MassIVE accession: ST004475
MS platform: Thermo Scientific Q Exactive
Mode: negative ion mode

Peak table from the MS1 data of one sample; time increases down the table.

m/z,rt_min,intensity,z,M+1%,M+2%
146.046,1.27,1.0e5,-,-,-
112.015,1.27,1.0e5,-,-,-
186.077,1.27,7.3e4,-,-,-
216.088,1.27,6.0e4,-,-,-
201.077,1.28,3.9e5,-,-,-
161.082,1.28,3.8e5,-,-,-
104.021,1.28,2.9e5,-,-,-
133.051,1.28,2.4e5,-,-,-
127.997,1.28,2.3e5,-,-,-
179.919,1.28,2.1e5,-,-,-
163.076,1.28,7.7e4,-,-,-
197.082,1.28,7.7e4,-,-,-
166.051,1.28,7.5e4,-,-,-
142.051,1.28,7.3e4,-,-,-
283.028,1.28,7.0e4,-,-,-
278.132,1.28,6.7e4,-,-,-
87.020,1.28,6.4e4,-,-,-
173.045,1.29,3.4e5,-,-,-
157.051,1.29,3.0e5,-,-,-
115.004,1.29,2.8e5,-,-,-
99.009,1.29,2.6e5,-,-,-
159.869,1.29,2.6e5,-,-,-
191.092,1.29,2.2e5,-,-,-
456.182,1.29,2.1e5,-,-,-
158.082,1.29,1.9e5,-,-,-
158.989,1.29,1.5e5,-,-,-
130.051,1.29,1.4e5,-,-,-
143.035,1.29,1.3e5,-,-,-
203.023,1.29,1.3e5,-,-,-
144.067,1.29,1.3e5,-,-,-
161.045,1.29,1.3e5,-,-,-
175.097,1.29,1.2e5,-,-,-
167.020,1.29,1.2e5,-,-,-
232.975,1.29,1.1e5,-,-,-
203.930,1.29,1.1e5,-,-,-
387.026,1.29,1.1e5,-,-,-
159.887,1.29,1.0e5,-,-,-
160.061,1.29,6.9e4,-,-,-
122.061,1.29,6.1e4,-,-,-
144.075,1.29,5.8e4,-,-,-
175.061,1.30,3.8e5,-,-,-
173.956,1.30,3.4e5,-,-,-
180.812,1.30,3.4e5,-,-,-
173.082,1.30,3.0e5,-,-,-
94.972,1.30,2.5e5,-,-,-
219.087,1.30,2.4e5,-,-,-
263.012,1.30,1.8e5,-,-,-
412.192,1.30,1.5e5,-,-,-
235.974,1.30,1.4e5,-,-,-
381.009,1.30,1.4e5,-,-,-
72.993,1.30,1.3e5,-,-,-
224.803,1.30,1.3e5,-,-,-
182.810,1.30,1.2e5,-,-,-
110.976,1.30,1.1e5,-,-,-
246.008,1.30,1.1e5,-,-,-
83.049,1.30,1.1e5,-,-,-
157.994,1.30,1.0e5,-,-,-
162.020,1.30,9.6e4,-,-,-
185.045,1.30,8.9e4,-,-,-
212.835,1.30,8.8e4,-,-,-
203.056,1.30,8.6e4,-,-,-
153.031,1.30,7.6e4,-,-,-
214.833,1.30,7.3e4,-,-,-
108.046,1.30,7.3e4,-,-,-
203.032,1.30,7.2e4,-,-,-
245.845,1.30,7.0e4,-,-,-
121.072,1.30,6.9e4,-,-,-
170.082,1.30,6.6e4,-,-,-
440.223,1.30,6.6e4,-,-,-
215.838,1.30,6.2e4,-,-,-
117.019,1.31,2.8e5,-,-,-
180.813,1.31,2.5e5,-,-,-
116.035,1.31,1.8e5,-,-,-
130.059,1.31,1.3e5,-,-,-
220.996,1.31,1.2e5,-,-,-
226.871,1.31,8.2e4,-,-,-
144.992,1.31,7.6e4,-,-,-
236.879,1.31,5.9e4,-,-,-
171.848,1.32,2.1e5,-,-,-
201.822,1.32,2.0e5,-,-,-
164.035,1.32,1.5e5,-,-,-
199.824,1.32,1.2e5,-,-,-
97.029,1.32,1.2e5,-,-,-
126.936,1.32,1.1e5,-,-,-
172.098,1.32,1.1e5,-,-,-
222.765,1.32,8.5e4,-,-,-
118.030,1.32,8.0e4,-,-,-
238.994,1.32,7.1e4,-,-,-
93.035,1.33,2.8e5,-,-,-
187.061,1.33,2.1e5,-,-,-
345.015,1.33,1.2e5,-,-,-
163.040,1.33,8.9e4,-,-,-
140.072,1.33,8.0e4,-,-,-
205.072,1.33,7.3e4,-,-,-
299.150,1.33,7.0e4,-,-,-
74.988,1.33,4.4e4,-,-,-
100.946,1.34,3.9e5,-,-,-
157.871,1.34,3.0e5,-,-,-
333.091,1.34,2.7e5,-,-,-
144.045,1.34,2.4e5,-,-,-
